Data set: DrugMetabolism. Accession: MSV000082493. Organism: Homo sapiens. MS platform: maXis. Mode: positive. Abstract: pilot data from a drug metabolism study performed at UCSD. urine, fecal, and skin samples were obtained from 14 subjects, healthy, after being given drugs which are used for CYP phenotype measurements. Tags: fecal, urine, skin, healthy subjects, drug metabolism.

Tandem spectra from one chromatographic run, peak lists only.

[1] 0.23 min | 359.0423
96.9223 | 91; 189.0664 | 17; 199.9877 | 86; 204.0278 | 25; 205.0308 | 22; 226.0067 | 24; 231.9274 | 19; 255.0256 | 26; 269.0466 | 213; 270.0454 | 39; 287.0523 | 19; 301.0347 | 122; 315.0521 | 80; 359.0417 | 999

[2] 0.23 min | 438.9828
80.9476 | 130; 82.9452 | 70; 96.9202 | 65; 140.9043 | 50; 196.8656 | 68; 207.0175 | 89; 214.8886 | 50; 254.8850 | 56; 256.8167 | 104; 337.1285 | 43; 381.0238 | 190; 396.9888 | 49; 403.0058 | 999; 404.0103 | 71

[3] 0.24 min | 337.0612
90.9754 | 30; 96.9224 | 44; 131.9988 | 71; 134.0194 | 28; 162.0530 | 29; 164.0293 | 39; 203.0497 | 37; 203.0755 | 82; 204.0236 | 152; 222.0371 | 27; 233.0480 | 36; 247.0712 | 43; 279.0543 | 61; 337.0616 | 999

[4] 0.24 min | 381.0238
80.9487 | 219; 138.9058 | 47; 164.9327 | 56; 196.8680 | 96; 198.8629 | 114; 203.0525 | 999; 207.0192 | 50; 208.8918 | 76; 254.8226 | 57; 255.0337 | 67; 256.8259 | 77; 323.0180 | 46; 335.0211 | 86; 381.0246 | 490

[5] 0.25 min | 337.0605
132.0015 | 29; 138.0505 | 22; 164.9278 | 17; 175.0438 | 30; 178.0073 | 41; 203.0735 | 31; 204.0244 | 121; 217.0553 | 18; 233.0504 | 50; 235.0680 | 16; 247.0658 | 25; 279.0577 | 115; 280.0602 | 20; 337.0612 | 999

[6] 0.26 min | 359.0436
173.0316 | 12; 178.0542 | 16; 199.9907 | 89; 204.0275 | 32; 255.0307 | 61; 257.0502 | 36; 269.0483 | 271; 270.0468 | 18; 271.0590 | 11; 301.0367 | 117; 315.0480 | 31; 316.1469 | 13; 331.0377 | 11; 359.0426 | 999

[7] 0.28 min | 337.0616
132.0027 | 54; 138.0529 | 31; 146.0193 | 20; 160.0340 | 16; 175.0425 | 25; 178.0078 | 26; 203.0754 | 66; 204.0253 | 90; 205.0264 | 12; 233.0495 | 30; 235.0641 | 12; 261.0418 | 14; 279.0545 | 124; 337.0611 | 999

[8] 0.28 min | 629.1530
203.0540 | 14; 204.0226 | 22; 233.0470 | 11; 315.0792 | 134; 316.0817 | 12; 337.0609 | 999; 338.0644 | 112; 339.0642 | 28; 403.0052 | 17; 629.1517 | 84

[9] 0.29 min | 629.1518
203.0525 | 25; 204.0235 | 18; 247.0636 | 13; 279.0576 | 19; 315.0788 | 140; 316.0819 | 19; 337.0611 | 999; 338.0638 | 132; 339.0686 | 31; 353.0215 | 15; 403.0018 | 12; 629.1517 | 113

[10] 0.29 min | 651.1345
203.0524 | 21; 257.0664 | 19; 269.0473 | 45; 315.0788 | 999; 316.0851 | 89; 317.0889 | 38; 359.0427 | 599; 360.0458 | 85; 375.0244 | 20; 381.0209 | 30; 403.0075 | 60; 438.9840 | 37; 472.9952 | 37; 651.1332 | 337

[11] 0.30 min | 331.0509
96.9219 | 55; 180.9728 | 82; 203.0248 | 55; 203.0549 | 65; 224.9939 | 69; 225.0551 | 134; 232.9337 | 55; 243.0672 | 83; 269.0469 | 104; 287.0527 | 204; 288.0657 | 58; 305.0657 | 250; 315.9956 | 59; 331.0486 | 999

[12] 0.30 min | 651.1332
199.9892 | 32; 219.0261 | 41; 269.0490 | 55; 301.0393 | 45; 315.0794 | 999; 316.0805 | 135; 317.0815 | 36; 337.0581 | 61; 359.0426 | 842; 360.0507 | 86; 381.0274 | 23; 403.0112 | 82; 472.9895 | 24; 651.1348 | 347

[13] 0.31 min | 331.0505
135.0062 | 50; 172.0345 | 67; 199.0766 | 52; 203.0516 | 70; 225.0530 | 138; 243.0644 | 167; 253.0838 | 45; 261.0779 | 60; 270.9432 | 57; 287.0577 | 269; 296.9288 | 54; 305.0669 | 255; 306.0671 | 75; 331.0496 | 999

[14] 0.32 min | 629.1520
203.0547 | 22; 204.0252 | 27; 279.0573 | 16; 315.0769 | 111; 316.0794 | 15; 337.0611 | 999; 338.0640 | 141; 339.0681 | 29; 353.0270 | 22; 629.1525 | 52

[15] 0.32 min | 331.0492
145.0408 | 88; 150.0508 | 90; 158.9713 | 93; 162.0500 | 130; 202.0665 | 84; 207.0413 | 103; 216.0222 | 114; 225.0579 | 101; 243.0648 | 313; 269.0427 | 206; 287.0491 | 297; 305.0682 | 172; 328.0894 | 103; 331.0511 | 999

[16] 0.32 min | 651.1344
135.0029 | 32; 269.0446 | 43; 301.0387 | 63; 315.0793 | 999; 316.0821 | 193; 337.0619 | 78; 353.0399 | 45; 355.0333 | 48; 359.0433 | 886; 360.0498 | 77; 361.0489 | 28; 362.0493 | 29; 471.0571 | 26; 651.1329 | 402

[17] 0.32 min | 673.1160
203.0524 | 87; 203.0789 | 55; 257.0643 | 53; 315.0794 | 733; 316.0863 | 97; 331.0425 | 64; 337.0624 | 608; 349.0614 | 52; 359.0417 | 132; 375.0192 | 53; 381.0222 | 412; 456.9567 | 52; 460.9563 | 64; 673.1152 | 999

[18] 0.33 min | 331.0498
156.0398 | 39; 160.0307 | 50; 200.0443 | 37; 211.0648 | 62; 225.0503 | 75; 243.0638 | 77; 261.0787 | 119; 269.0382 | 70; 284.0950 | 38; 287.0483 | 152; 288.1548 | 52; 289.0319 | 37; 305.0650 | 172; 331.0538 | 999

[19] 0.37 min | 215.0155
86.0956 | 85; 116.0686 | 80; 132.1026 | 216; 143.0757 | 72; 149.9372 | 80; 158.0227 | 104; 165.0029 | 43; 174.9870 | 56; 189.0818 | 75; 196.9777 | 93; 198.0411 | 67; 215.0173 | 999

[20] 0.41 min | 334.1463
132.0007 | 277; 139.0735 | 81; 144.0388 | 105; 144.9709 | 115; 154.0865 | 78; 179.0508 | 101; 203.0519 | 999; 204.0542 | 182; 214.0507 | 125; 234.0432 | 101; 239.9812 | 91; 244.0811 | 84; 290.1461 | 108; 292.0473 | 108

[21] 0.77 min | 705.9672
80.9496 | 53; 256.8818 | 51; 353.1566 | 48; 424.9485 | 49; 462.8780 | 68; 536.5441 | 61; 539.8765 | 80; 584.7849 | 54; 594.8852 | 56; 602.7288 | 66; 643.9542 | 182; 644.0131 | 999; 645.0151 | 246; 646.0457 | 71

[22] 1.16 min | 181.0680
95.9731 | 999; 98.9140 | 643; 113.9636 | 440; 129.9785 | 711; 130.9680 | 508; 137.0828 | 288; 138.0705 | 745; 139.0673 | 609; 139.9613 | 457; 141.0450 | 525; 141.9633 | 322; 159.9672 | 440

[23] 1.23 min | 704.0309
80.9478 | 48; 238.9631 | 31; 412.8645 | 30; 461.9251 | 36; 522.9643 | 31; 560.7855 | 38; 570.9944 | 67; 580.8599 | 33; 584.8202 | 33; 622.0128 | 29; 642.6166 | 31; 643.8921 | 50; 644.0082 | 999; 645.0219 | 236

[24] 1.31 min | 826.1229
188.0703 | 483; 189.0703 | 147; 205.0966 | 314; 211.1357 | 128; 442.0261 | 125; 458.9510 | 96; 469.1219 | 96; 502.9700 | 96; 622.0284 | 999; 622.2720 | 102; 623.0324 | 407; 624.0355 | 141; 637.9506 | 96; 645.0156 | 154

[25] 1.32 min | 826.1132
82.9448 | 82; 175.0342 | 52; 188.0696 | 109; 205.0954 | 234; 249.0519 | 64; 316.9709 | 66; 407.9979 | 54; 490.0638 | 75; 540.0090 | 116; 621.9124 | 58; 622.0294 | 999; 623.0309 | 186; 749.9471 | 62; 788.0837 | 52

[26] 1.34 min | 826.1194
146.0567 | 75; 162.9811 | 49; 175.0276 | 54; 188.0742 | 180; 205.0960 | 269; 268.2484 | 52; 351.9525 | 57; 540.0124 | 94; 555.8721 | 52; 558.0085 | 49; 622.0299 | 999; 623.0334 | 124; 692.4500 | 51; 693.9070 | 46

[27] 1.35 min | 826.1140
135.0038 | 46; 188.0713 | 146; 205.0964 | 423; 275.0565 | 37; 462.4753 | 51; 469.1094 | 37; 539.9926 | 38; 542.0410 | 40; 622.0300 | 999; 622.3961 | 59; 623.0276 | 107; 643.9291 | 48; 644.0177 | 103; 693.7560 | 42

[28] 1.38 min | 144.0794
83.0237 | 86; 84.9599 | 158; 99.0448 | 70; 117.0716 | 62; 133.9664 | 62; 141.0552 | 54; 144.0804 | 999

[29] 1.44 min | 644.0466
209.0734 | 821; 227.0607 | 489; 227.0772 | 466; 239.0936 | 666; 249.0598 | 644; 287.1682 | 844; 466.9204 | 466; 473.9678 | 466; 509.1331 | 777; 525.0746 | 533; 548.9518 | 511; 578.0463 | 999; 597.2661 | 489; 622.0456 | 644

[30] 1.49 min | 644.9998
301.9794 | 787; 352.8835 | 574; 373.9919 | 957; 404.9308 | 787; 417.0746 | 659; 432.8801 | 489; 444.0007 | 595; 524.8484 | 787; 526.8522 | 999; 540.9907 | 553; 560.0477 | 361; 585.0178 | 595; 620.7805 | 446

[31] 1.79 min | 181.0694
97.9656 | 571; 124.0483 | 673; 139.9636 | 999; 141.9613 | 632

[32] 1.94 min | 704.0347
245.0748 | 46; 358.2628 | 39; 417.8994 | 38; 439.9716 | 33; 481.9572 | 35; 546.8295 | 42; 567.6841 | 46; 582.0214 | 39; 584.6512 | 36; 610.8672 | 35; 643.9158 | 33; 644.0097 | 999; 645.0232 | 175; 663.2214 | 42

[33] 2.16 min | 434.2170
176.8897 | 37; 258.1859 | 365; 351.0072 | 27; 354.2391 | 63; 434.2137 | 999

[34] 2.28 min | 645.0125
83.0232 | 203; 284.9802 | 125; 500.9167 | 101; 532.0561 | 179; 580.7827 | 130; 582.8480 | 111; 586.0677 | 87; 604.0092 | 188; 622.0323 | 285; 645.0152 | 999

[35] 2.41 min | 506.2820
86.0968 | 141; 130.0681 | 164; 158.9934 | 114; 159.0914 | 281; 170.0576 | 234; 325.1922 | 105; 378.2091 | 103; 401.2278 | 110; 401.2917 | 107; 416.2405 | 122; 480.0231 | 103; 488.3221 | 141; 502.0461 | 138; 506.2843 | 999

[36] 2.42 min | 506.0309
129.0653 | 260; 129.0988 | 393; 159.0884 | 181; 173.1274 | 161; 224.0452 | 252; 227.1694 | 279; 288.2027 | 228; 344.6886 | 189; 395.2113 | 260; 455.8977 | 173; 488.3229 | 205; 502.0298 | 315; 503.8066 | 205; 506.0272 | 999

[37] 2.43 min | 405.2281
175.1077 | 809; 181.0819 | 602; 199.0783 | 539; 209.1126 | 539; 218.1438 | 856; 271.1804 | 587; 272.1780 | 555; 288.2128 | 999; 297.2277 | 491; 315.2409 | 507; 349.1733 | 507; 364.9933 | 650; 379.2387 | 523; 402.0255 | 840

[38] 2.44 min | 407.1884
102.0566 | 106; 130.1032 | 103; 147.0796 | 153; 159.0968 | 120; 160.0689 | 97; 175.1173 | 426; 239.0076 | 120; 261.1162 | 112; 288.2034 | 353; 298.8631 | 103; 312.6887 | 132; 349.1853 | 194; 388.1201 | 118; 407.1895 | 999

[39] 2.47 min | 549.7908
176.1133 | 79; 228.1028 | 107; 252.1225 | 92; 278.0771 | 97; 293.0109 | 97; 307.1156 | 69; 324.1438 | 99; 368.8759 | 84; 404.9784 | 79; 414.3859 | 99; 466.9315 | 84; 490.0049 | 84; 542.2863 | 76; 549.7875 | 999

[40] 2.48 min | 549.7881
110.0708 | 152; 165.0753 | 92; 167.0859 | 100; 224.1204 | 128; 289.8104 | 100; 295.0925 | 103; 296.1524 | 109; 316.0016 | 84; 340.1299 | 92; 356.1035 | 100; 436.9626 | 106; 465.9532 | 117; 540.7874 | 133; 549.7855 | 999

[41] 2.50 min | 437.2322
80.9474 | 103; 147.1105 | 80; 230.8868 | 80; 252.9988 | 127; 261.1485 | 71; 272.0066 | 100; 280.9424 | 100; 322.9110 | 88; 334.1902 | 88; 363.0156 | 100; 379.8858 | 106; 391.9999 | 91; 393.2346 | 144; 437.2341 | 999

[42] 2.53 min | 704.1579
143.0547 | 92; 186.0752 | 111; 196.0578 | 61; 197.0481 | 70; 201.1320 | 81; 274.0805 | 59; 300.1902 | 59; 406.9472 | 64; 608.3381 | 69; 626.6722 | 75; 644.0120 | 999; 644.9905 | 97; 645.0269 | 139; 650.6882 | 69

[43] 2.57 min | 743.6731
239.1066 | 125; 240.1406 | 130; 268.1260 | 187; 355.1588 | 141; 384.0923 | 144; 426.7410 | 122; 482.6665 | 122; 573.2894 | 136; 680.3559 | 340; 703.9124 | 139; 732.3325 | 181; 737.6554 | 212; 740.2794 | 224; 743.6729 | 999

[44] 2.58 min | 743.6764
203.0841 | 58; 223.0874 | 59; 382.1666 | 58; 383.1741 | 65; 504.7558 | 72; 578.8085 | 61; 680.3561 | 82; 680.8459 | 64; 681.3562 | 89; 732.3232 | 65; 737.6693 | 149; 737.9987 | 67; 738.6878 | 67; 743.6738 | 999

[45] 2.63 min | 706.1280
155.0843 | 74; 173.1297 | 162; 182.0391 | 74; 544.1718 | 72; 567.9894 | 93; 568.3287 | 105; 612.7902 | 72; 614.7713 | 80; 640.2733 | 74; 643.9169 | 76; 644.0119 | 999; 645.0102 | 76; 685.8882 | 107; 695.3529 | 78

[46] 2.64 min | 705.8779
254.1547 | 102; 346.0990 | 66; 470.8670 | 77; 491.2668 | 93; 491.7808 | 68; 511.7697 | 61; 519.7597 | 66; 568.3252 | 64; 588.9744 | 61; 643.8691 | 100; 644.0104 | 999; 645.0010 | 70; 695.3870 | 68; 705.8682 | 73

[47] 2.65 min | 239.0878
120.0820 | 221; 192.1022 | 112; 239.0866 | 999

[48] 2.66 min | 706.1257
187.0911 | 112; 201.1243 | 78; 504.9064 | 87; 512.9313 | 69; 545.7551 | 87; 586.9790 | 81; 588.3393 | 74; 589.5392 | 76; 616.0263 | 71; 627.6740 | 74; 639.1144 | 69; 644.0103 | 999; 645.0152 | 226; 646.7742 | 89

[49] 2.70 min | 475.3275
118.9968 | 110; 132.1041 | 150; 211.0753 | 164; 279.0891 | 110; 288.1068 | 120; 297.1819 | 104; 312.9859 | 104; 317.0285 | 110; 339.0233 | 127; 355.0649 | 104; 412.0995 | 97; 451.9711 | 137; 473.0034 | 117; 475.3246 | 999

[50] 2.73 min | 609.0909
203.0388 | 99; 268.9734 | 81; 319.0280 | 136; 363.9631 | 83; 376.8480 | 123; 433.0594 | 999; 435.0555 | 104; 444.0897 | 89; 451.0751 | 287; 451.1411 | 91; 452.0812 | 112; 477.1682 | 97; 502.5312 | 81; 571.0629 | 99

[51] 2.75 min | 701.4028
187.0814 | 74; 224.9776 | 47; 406.9496 | 54; 458.8768 | 40; 493.2737 | 54; 525.2014 | 35; 565.7742 | 42; 621.9978 | 39; 625.5400 | 38; 637.0945 | 38; 644.0094 | 999; 645.0205 | 136; 660.1381 | 50; 684.9001 | 39

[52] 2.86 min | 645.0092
211.1476 | 350; 261.1010 | 333; 362.1596 | 283; 397.1517 | 458; 444.1313 | 408; 486.8365 | 258; 540.1804 | 425; 542.8413 | 275; 563.6307 | 266; 564.9651 | 266; 586.8010 | 350; 612.3252 | 250; 642.2678 | 242; 645.0071 | 999

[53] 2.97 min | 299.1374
223.8953 | 116; 226.0632 | 58; 230.9475 | 63; 241.0988 | 91; 257.1257 | 55; 257.9127 | 66; 271.1530 | 76; 283.0540 | 88; 283.1142 | 154; 299.1382 | 999

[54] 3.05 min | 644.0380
82.9423 | 629; 220.0859 | 796; 279.1960 | 592; 304.9050 | 629; 388.8438 | 648; 389.2718 | 758; 458.8478 | 796; 465.1526 | 999; 468.2808 | 610; 479.0562 | 500; 524.0370 | 555; 583.9937 | 648; 598.9063 | 555; 640.9946 | 518

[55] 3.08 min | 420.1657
80.9495 | 118; 175.0442 | 86; 256.1327 | 54; 285.1302 | 56; 299.0047 | 51; 299.1394 | 999; 300.1457 | 130; 319.1270 | 78; 323.1034 | 105; 327.0718 | 83; 356.0831 | 113; 375.0530 | 86; 378.9620 | 95; 418.1384 | 54

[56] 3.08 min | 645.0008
325.2541 | 423; 328.9569 | 295; 386.8920 | 282; 455.3412 | 308; 496.0048 | 602; 508.1877 | 999; 524.8938 | 243; 540.9988 | 282; 566.0768 | 423; 600.9329 | 448; 604.0319 | 397; 612.2441 | 487; 621.8095 | 243; 622.2155 | 384

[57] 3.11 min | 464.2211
80.9483 | 104; 97.0629 | 104; 176.0217 | 129; 203.0687 | 175; 204.0706 | 98; 207.1078 | 101; 271.2015 | 227; 288.1603 | 374; 289.1583 | 175; 297.1222 | 377; 298.1232 | 273; 310.9503 | 107; 400.0648 | 104; 464.2158 | 999

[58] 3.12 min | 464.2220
191.0545 | 102; 203.0706 | 96; 263.0312 | 79; 288.0931 | 85; 288.1561 | 219; 289.1601 | 113; 297.1239 | 315; 298.1273 | 72; 321.0992 | 85; 382.0396 | 77; 421.1009 | 94; 421.6949 | 81; 422.0016 | 77; 464.2161 | 999

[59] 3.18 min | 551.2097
210.1156 | 133; 219.0620 | 91; 237.1062 | 88; 325.1588 | 85; 375.1755 | 999; 376.1944 | 99; 392.1085 | 102; 408.1849 | 91; 428.0938 | 93; 452.2535 | 113; 458.4959 | 153; 474.2240 | 93; 475.0241 | 144; 551.2122 | 167

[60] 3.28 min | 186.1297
116.9444 | 68; 127.0936 | 251; 145.1075 | 426; 161.9700 | 116; 163.0045 | 77; 163.1150 | 999; 164.1164 | 282; 165.1079 | 120; 167.0221 | 72; 170.9768 | 63; 173.0651 | 63; 181.0765 | 66; 181.1249 | 208; 186.1280 | 142
